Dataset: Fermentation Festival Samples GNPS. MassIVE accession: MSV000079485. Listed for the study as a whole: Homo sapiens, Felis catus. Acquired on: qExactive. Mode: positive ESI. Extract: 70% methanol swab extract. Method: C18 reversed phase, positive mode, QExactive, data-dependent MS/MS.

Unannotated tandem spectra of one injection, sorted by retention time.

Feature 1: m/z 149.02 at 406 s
105.0338/100
107.0858/2
121.0285/15
121.1014/3
131.0492/4
149.0233/91

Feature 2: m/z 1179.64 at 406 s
177.0293/1
179.0681/5
259.0338/13
315.0962/45
397.1036/2
425.1679/2
427.1870/2
443.1778/4
471.1744/11
499.2426/28
501.2563/4
527.2377/27
545.2479/19
601.3107/100

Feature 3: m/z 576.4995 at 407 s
105.0698/6
107.0857/28
109.1015/25
119.0859/19
121.1014/21
123.1171/7
131.0851/7
133.1015/18
135.1168/20
149.1964/5
245.2253/8
262.2528/85
263.2367/7
280.2633/100
298.2737/92
316.2833/38
321.2121/5
364.2090/5
404.0649/5
425.0799/5
540.4792/6
558.4868/26
567.3867/5
576.4958/6

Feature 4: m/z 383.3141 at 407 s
107.0859/30
109.0651/67
109.1015/100
111.0809/6
111.1172/11
119.0860/22
121.1012/57
123.1169/53
127.0756/24
133.1013/24
135.1169/39
137.1326/31
147.1166/25
149.1322/31
151.1479/6
161.1325/36
163.1480/22
165.1640/7
175.1479/26
177.1638/19
179.1791/6
189.1641/11
191.1794/20
197.0088/7
203.1797/6
273.2567/43
291.2677/79
365.3047/45

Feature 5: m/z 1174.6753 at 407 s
105.0701/2
117.0706/3
129.0700/8
143.0858/2
152.9948/2
162.9920/2
169.1014/3
180.9894/51
181.1017/3
196.8689/2
219.0051/9
234.9994/8
237.0519/13
244.1819/2
244.9842/4
262.9950/100
275.0669/4
291.0616/2
293.1166/3
319.0579/24
337.0687/3
375.1201/6
386.3798/2
393.1302/8
449.1937/9

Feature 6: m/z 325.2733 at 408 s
107.0856/27
109.1015/100
111.0805/7
113.0965/23
121.1016/36
123.1169/55
125.0962/36
131.0857/8
133.1012/20
135.1170/37
137.1323/20
145.1007/8
147.1168/20
149.1325/21
151.1485/14
153.1273/13
161.1322/14
163.1114/13
163.1481/22
167.1428/16
173.1328/11
181.1230/8
195.1383/9
243.2100/7
251.2362/23
261.2205/24
279.2316/65
325.2722/7

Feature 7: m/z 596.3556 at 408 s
109.0649/1
149.0589/1
152.9947/5
160.7976/1
162.9789/5
180.9895/75
181.9928/2
198.9999/5
216.9900/1
219.0049/6
234.9999/16
237.0519/11
244.9844/11
262.9949/100
275.0683/3
281.0052/2
291.0628/3
293.1125/2
319.0585/13
337.0689/1
367.2768/1
375.1229/2
393.1299/2
398.1756/2
450.1679/1
472.8318/1

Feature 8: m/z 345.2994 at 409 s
109.1014/100
111.1170/12
123.1169/37
137.1329/7
207.1393/6
271.2625/21
327.2892/95

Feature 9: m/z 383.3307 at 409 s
105.0701/20
107.0860/23
109.0653/27
109.1014/63
119.0858/29
121.1015/53
123.1169/34
127.1119/70
133.1009/30
135.1169/49
145.1015/17
147.1167/56
149.1323/46
159.1168/35
161.1322/100
163.1480/32
175.1484/40
177.1632/17
187.1481/23
189.1638/35
201.1635/39
203.1787/25
215.1791/33
229.1951/17
243.2102/17
297.2566/27
365.3213/50
383.3286/59

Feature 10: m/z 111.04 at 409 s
102.9566/100
106.0153/22

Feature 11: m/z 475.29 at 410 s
251.0464/47
307.1090/100
363.1715/88

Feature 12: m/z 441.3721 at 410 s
107.0856/40
109.1014/100
111.1169/36
119.0856/50
121.1013/67
123.1167/62
133.1012/34
135.1167/50
137.1323/37
147.1166/32
149.1323/45
161.1324/37
163.1480/31
173.1320/34
175.1478/35
177.1639/30
187.1485/31
189.1640/36
191.1789/41
201.1638/29
203.1791/37
205.1947/33
215.1785/26
221.1896/91
269.2252/32
405.3520/81
423.3674/62
441.3726/58

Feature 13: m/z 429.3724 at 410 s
107.0857/14
109.1014/21
119.0857/11
121.1014/12
123.1169/13
133.1011/12
135.1167/14
145.1012/11
147.1167/15
149.1324/15
157.1011/12
159.1166/21
161.1325/11
173.1322/12
175.1116/23
187.1477/10
189.1271/10
253.1948/19
271.2053/17
281.2261/14
285.2212/12
295.2417/19
299.2368/14
309.2573/12
313.2532/13
393.3510/82
411.3619/100
429.3726/45

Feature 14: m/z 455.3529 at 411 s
107.0857/10
109.1014/14
111.0808/3
119.0858/9
121.1014/12
123.1171/10
125.0595/4
131.0853/3
133.1016/3
135.1169/10
137.1326/8
143.0702/13
147.1170/4
149.1322/3
157.1008/3
159.1167/3
161.1323/4
173.1322/3
185.1326/3
187.1481/4
191.1788/7
203.1785/4
357.2784/4
409.3448/3
414.2636/3
419.3304/9
437.3407/100
455.3518/65

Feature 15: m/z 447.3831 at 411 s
105.0703/17
107.0861/25
109.1013/31
121.1015/38
123.1172/15
133.1011/19
135.1169/23
137.1323/7
145.1009/15
147.1167/17
149.1328/19
157.1014/9
159.1168/21
161.1322/18
163.1479/7
173.1322/7
211.1475/16
213.1633/7
217.1582/7
239.1786/8
253.1950/19
271.2058/15
295.2413/7
383.3689/7
393.3513/100
411.3638/58
412.3267/15
429.3728/15

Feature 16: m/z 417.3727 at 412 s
105.0699/10
107.0858/6
109.1013/13
111.1171/7
119.0859/5
121.1014/11
123.1170/10
133.1012/12
135.1167/11
145.1009/11
147.1166/10
149.1323/9
159.1167/33
161.1323/11
163.1481/7
173.1322/14
175.1477/6
177.1272/6
187.1479/11
189.1641/5
201.1637/14
213.1639/12
215.1795/8
227.1792/6
241.1946/11
255.2115/9
381.3515/52
399.3624/100

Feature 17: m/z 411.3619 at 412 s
107.0858/63
109.1014/67
119.0858/52
121.1013/98
123.1167/38
131.0855/28
133.1013/58
135.1166/62
145.1010/26
147.1164/48
149.1322/39
157.1003/41
159.1164/65
161.1320/50
163.1483/26
173.1325/25
177.1636/30
185.1325/32
189.1638/42
191.1793/29
201.1637/61
203.1795/52
227.1790/28
229.1951/28
253.1943/43
323.2729/28
324.2803/38
393.3523/100

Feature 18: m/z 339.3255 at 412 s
101.0599/5
107.0857/50
109.1014/50
111.0805/33
111.1170/33
115.0759/10
121.1014/80
123.1173/39
125.0961/30
125.1328/7
135.1169/100
137.1322/5
139.1116/42
149.1325/72
153.1272/24
163.1479/50
167.1434/19
177.1638/29
181.1586/9
191.1790/19
195.1746/10
205.1947/17
219.2098/17
223.2040/6
233.2263/7
247.2418/5
303.3053/30
321.3149/7

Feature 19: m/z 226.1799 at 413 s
105.0701/9
107.0858/56
109.0649/5
109.1014/12
111.0806/11
114.0916/3
117.0699/7
119.0855/4
121.1013/22
123.0803/4
125.0963/4
127.0752/4
131.0855/50
133.1012/5
135.0807/6
135.1169/7
145.1012/11
147.1167/22
149.0958/3
149.1324/24
161.9696/5
163.1479/35
173.1323/100
180.1744/17
191.1428/22
208.1693/5
209.1533/22
226.1797/30

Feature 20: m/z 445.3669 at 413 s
107.0858/41
109.1015/40
111.1170/31
121.1012/36
123.1169/29
131.0856/23
133.1008/33
135.1168/50
145.1011/33
147.1165/34
149.1323/28
159.1168/37
161.1324/28
163.1477/31
173.0957/24
191.1064/34
213.1634/23
227.1783/24
275.2733/25
287.2032/21
367.3360/30
381.3510/48
385.3455/51
391.3339/21
399.3670/21
409.3451/74
427.3574/94
445.3704/100

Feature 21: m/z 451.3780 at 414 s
105.0699/9
107.0861/20
109.1014/32
111.1173/10
119.0858/11
121.1017/33
123.1170/26
125.0596/9
133.1013/24
135.1168/29
137.1326/8
143.0702/100
145.1010/8
147.1170/22
149.1324/30
159.1163/22
161.1322/20
163.1481/20
175.1478/10
177.1635/10
187.1476/10
191.1793/8
193.1223/22
201.1634/19
233.1534/8
275.2741/9
415.3560/20
433.3655/20

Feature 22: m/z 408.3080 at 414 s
108.0422/12
109.0498/2
122.0577/11
123.0657/2
136.0732/15
137.0810/4
150.0888/18
151.0963/3
152.0677/2
164.1044/22
178.1201/23
179.1277/2
192.1356/13
206.1147/2
206.1514/21
220.1667/2
221.1750/8
236.1625/2
248.1618/9
250.1773/100
266.1723/28

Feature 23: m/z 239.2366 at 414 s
105.0341/7
107.0858/3
109.1014/100
123.1169/32
163.0755/7
221.1175/4

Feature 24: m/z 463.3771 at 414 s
105.0701/33
107.0857/39
109.1015/51
111.1171/27
121.1012/43
123.1168/44
131.0853/30
133.1009/51
135.1166/51
145.1009/50
147.1167/40
149.1324/45
159.1166/41
161.1320/35
163.1476/39
185.1326/29
193.1225/29
199.1474/28
227.1789/32
275.2728/34
321.2381/34
367.3369/38
381.3519/91
385.3441/41
391.3357/34
409.3463/100
427.3561/81
445.3690/33

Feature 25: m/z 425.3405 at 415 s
105.0701/19
107.0857/39
109.1014/63
111.1171/15
119.0857/37
121.1013/97
123.1169/39
133.1011/100
135.1167/46
137.1321/20
145.1011/15
147.1165/49
149.1327/25
159.1167/19
161.1323/70
163.1114/12
163.1478/15
173.1321/16
175.1479/31
183.1384/23
189.1637/26
191.1789/44
201.1636/19
203.1794/26
217.1947/45
383.3307/39
407.3304/29
425.3436/91

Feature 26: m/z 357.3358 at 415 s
107.0859/56
109.1014/55
111.0806/35
111.1171/45
115.0755/14
121.1013/88
123.1170/33
125.0963/36
125.1328/7
129.0912/6
135.1169/100
137.1325/16
139.1115/41
143.1063/7
149.1325/76
151.1480/6
153.1272/31
163.1479/48
167.1424/31
177.1638/38
181.1588/14
191.1787/27
205.1948/18
219.2102/17
233.2261/14
247.2413/6
303.3036/37
321.3150/21

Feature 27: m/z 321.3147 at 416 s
107.0858/25
109.1015/64
111.0805/5
111.1170/47
113.0962/4
121.1013/55
123.1170/43
125.0964/3
125.1328/11
127.1114/4
135.1167/49
137.1322/17
139.1117/4
149.1324/34
151.1482/4
163.1482/22
177.1632/15
191.1802/4
205.1940/6
219.2108/5
221.2260/3
233.2261/5
247.2414/5
303.3039/70
321.3147/100

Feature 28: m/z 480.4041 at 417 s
107.0858/23
195.0662/25
224.2119/19
287.7356/19
399.3254/100
403.0167/22
409.3451/26
417.3362/42
427.3628/42
439.3192/81
445.3193/29

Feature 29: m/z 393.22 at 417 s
149.0232/6
150.0265/5
151.0285/2
291.1260/1
307.1351/10
309.1506/27
311.1655/16
325.1452/3
327.1612/24
329.1768/100
347.1873/54
365.1988/4

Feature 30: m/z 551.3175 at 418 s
105.0705/3
175.9339/3
269.9416/3
313.2038/5
421.1762/3
449.2486/37
451.2646/12
477.2484/25
495.2585/4
551.3181/100

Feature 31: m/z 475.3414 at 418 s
107.0858/43
109.1014/86
111.1171/38
121.1012/65
123.1169/52
135.1167/100
137.0596/90
137.1324/31
149.1324/51
153.0547/35
163.1479/65
177.1639/44
191.1792/24
217.1224/24
229.1583/28
243.1381/22
251.0460/25
253.1578/23
257.1531/42
271.1689/33
275.2729/73
299.2004/26
307.1090/73
313.2157/25
363.1717/62
365.3195/24
411.3256/50
439.3190/23

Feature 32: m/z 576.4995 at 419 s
105.0701/3
107.0859/9
109.1014/15
112.0759/2
119.0858/8
121.1014/11
123.0413/2
123.1171/8
133.1010/7
135.1169/8
137.0934/1
137.1325/3
147.1169/2
149.1328/2
224.8336/2
236.9035/2
250.2526/15
262.2527/15
263.2368/2
268.2628/3
272.2611/2
280.2630/100
298.2735/60
558.4856/3

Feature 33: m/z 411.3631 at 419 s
105.0701/17
107.0859/24
109.1014/48
121.1011/35
123.1165/33
131.0859/20
133.1012/26
135.1165/33
137.1325/100
145.1012/23
147.1168/25
149.1325/22
157.1009/23
159.1163/39
161.1323/34
163.1476/18
173.1322/21
175.1113/16
185.1321/20
187.1481/17
191.1060/21
201.1623/28
211.1478/19
213.1638/25
243.2112/33
253.1956/17
393.3530/56
411.3670/70

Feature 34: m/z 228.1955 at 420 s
105.0702/12
107.0859/12
109.1014/98
111.0806/15
111.1171/8
115.0756/4
119.0856/27
121.1014/8
123.0807/9
123.1169/16
125.0961/4
129.0909/5
133.1011/37
135.1170/9
137.0959/16
141.0910/4
147.1166/21
149.1322/11
151.1117/8
151.1480/19
155.1064/3
165.1636/3
173.1326/2
175.1479/100
193.1585/36
210.1854/8
211.1693/8
228.1968/7

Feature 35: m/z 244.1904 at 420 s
100.0760/4
105.0701/1
107.0857/27
109.1014/8
111.0807/13
111.1170/10
114.0917/5
121.1012/34
123.1172/5
125.0963/9
128.1069/3
131.0851/3
133.1012/4
135.1170/6
137.1325/1
139.1116/4
139.1482/1
149.1325/1
163.1479/100
167.1435/1
173.1323/6
180.1746/8
181.1584/62
191.1426/2
198.1850/7
209.1528/4
226.1799/20
227.1634/3

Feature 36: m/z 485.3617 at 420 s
107.0858/8
109.1013/39
121.1013/11
123.1169/33
135.1171/13
137.1323/100
147.1168/7
149.1329/15
159.1169/7
171.1165/10
173.1327/13
177.1635/8
179.1788/15
191.1797/8
201.1644/21
213.1635/8
227.1789/8
229.1947/9
231.1381/15
245.1531/19
247.1687/17
275.2001/10
287.1984/12
301.2162/10
351.3033/12
379.3360/10
425.3405/31
485.3610/62

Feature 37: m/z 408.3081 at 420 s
108.0423/14
121.0923/2
122.0577/11
136.0733/23
137.0809/3
150.0889/30
151.0963/2
164.1046/24
164.9950/2
167.8836/2
178.1201/33
184.0721/2
192.1356/23
206.1514/26
220.1666/2
221.1741/8
248.1620/10
250.1772/100
251.1831/2
266.1714/10
339.2193/7

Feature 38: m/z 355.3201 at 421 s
107.0858/11
109.1014/100
111.1171/67
113.0967/6
121.1014/32
123.1165/53
125.0965/8
125.1325/29
127.1123/10
133.1008/19
135.1166/28
137.1322/29
139.1116/9
141.1272/8
147.1167/10
149.1326/19
151.1112/6
151.1482/9
163.1481/10
175.1478/9
177.1637/8
285.0082/12
291.3053/9
301.2900/9
308.8996/36
309.3117/6
319.2986/26
335.1644/6

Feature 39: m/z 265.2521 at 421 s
107.0858/28
109.1014/48
111.0806/9
111.1170/28
113.0964/2
121.1013/54
123.1168/24
125.0960/7
125.1325/2
127.1116/4
135.1167/61
137.1322/11
139.1116/5
149.1323/41
151.1480/12
153.1278/2
163.1482/24
165.1637/9
167.1426/2
177.0900/2
177.1642/13
179.1794/2
191.1791/11
195.1737/1
205.1947/3
239.1267/1
247.2416/60
265.2522/100

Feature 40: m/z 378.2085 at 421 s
165.0351/1
193.0664/1
229.0517/1
237.0564/2
243.0677/2
255.0677/2
257.0825/3
331.1340/2
333.1508/11
335.1661/80
337.1818/100
351.1617/2
353.1766/13
355.1924/94

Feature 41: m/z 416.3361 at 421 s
109.1014/15
111.1171/2
113.0602/4
115.0756/8
123.1168/9
125.0597/100
137.1321/5
143.0702/70
151.1481/2
221.2258/2
239.2364/17
381.3008/1

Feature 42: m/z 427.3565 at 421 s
107.0859/48
109.1015/100
111.0805/25
119.0856/29
121.1014/60
123.1166/52
133.1011/40
135.1166/43
137.0960/13
137.1323/37
145.1010/26
147.1164/48
149.1326/39
153.0909/32
161.1321/31
163.1482/26
173.0960/50
175.1478/26
189.1637/30
191.1069/13
191.1789/72
203.1792/51
205.1943/13
217.1949/59
269.1892/38
363.2010/21
391.3358/35
409.3465/98

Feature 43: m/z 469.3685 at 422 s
107.0858/12
109.1014/44
121.1012/15
123.1169/44
133.1012/9
135.1168/19
137.1323/100
147.1169/9
149.1323/19
159.1167/9
161.1322/11
171.1164/14
173.1321/14
175.0965/8
179.1789/11
185.1321/19
187.1478/12
191.1789/9
199.1479/21
201.1635/13
211.1480/19
213.1634/23
239.1791/15
241.1944/26
253.1948/13
267.2110/9
391.3354/30
409.3461/22

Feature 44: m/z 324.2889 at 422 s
107.0858/34
109.1015/35
111.0805/28
111.1171/37
115.0753/17
121.1013/56
123.1170/24
125.0963/37
125.1325/10
129.0911/8
135.1168/83
137.1325/10
139.1116/41
143.1066/9
149.1324/73
151.1479/9
153.1272/38
163.1479/56
165.1636/9
167.1426/23
177.1636/38
181.1589/23
191.1791/32
195.1741/19
205.1950/8
209.1893/12
247.2418/100
265.2521/50

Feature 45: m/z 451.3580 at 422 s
105.0701/4
107.0857/6
109.1015/8
119.0857/4
121.1013/7
123.1172/4
131.0858/7
133.1012/6
135.1168/6
137.1324/4
145.1011/7
147.1169/4
149.1323/6
159.1166/5
161.1324/5
173.1321/5
175.1474/6
185.1326/4
187.1480/100
189.1638/13
191.1792/4
199.1481/4
201.1635/78
203.1791/14
215.1433/4
215.1795/4
241.1953/4
391.3341/11

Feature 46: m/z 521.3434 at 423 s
109.1014/1
209.0782/66
265.1037/6
309.2798/9
310.2818/25
313.2740/8
480.3524/7
521.3371/100

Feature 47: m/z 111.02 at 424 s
102.9565/100
106.0151/97

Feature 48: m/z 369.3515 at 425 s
105.0702/20
107.0857/19
109.1015/58
111.1169/13
119.0857/18
121.1012/22
123.1170/27
133.1012/23
135.1168/57
137.1325/10
147.1167/91
149.1324/30
161.1324/85
163.1476/12
175.1479/35
189.1636/22
201.1640/12
203.1790/13
215.1793/24
217.1954/11
219.2100/11
229.1944/12
233.2253/14
243.2106/23
247.2408/10
257.2261/11
259.2415/24
369.3510/100

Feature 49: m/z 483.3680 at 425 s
107.0858/20
109.1015/21
123.1170/7
125.0962/100
135.0804/10
137.1329/2
143.1071/2
153.0910/8
171.1016/15
187.0002/2
189.1121/49
227.1269/20
420.8511/2
464.3912/2
483.3729/29

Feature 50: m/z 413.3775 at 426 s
105.0702/13
107.0858/10
109.1014/16
111.1170/9
119.0856/9
121.1012/11
123.1168/11
133.1011/17
135.1168/13
145.1010/14
147.1166/18
149.1324/12
159.1167/45
161.1322/20
163.1479/7
173.1323/24
175.1479/9
177.1273/9
187.1479/16
199.1480/9
201.1634/18
213.1634/23
215.1789/11
227.1790/11
241.1946/12
255.2102/19
395.3670/100
413.3775/32

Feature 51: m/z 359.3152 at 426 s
103.0757/3
109.1014/100
111.1170/33
117.0909/2
121.1013/3
123.1168/44
125.1326/7
135.1161/2
137.1326/23
151.1485/6
165.1637/2
171.8438/2
189.8913/2
193.1945/3
222.2442/2
222.2668/2
249.2575/3
267.2672/7
285.2780/26
341.3048/100
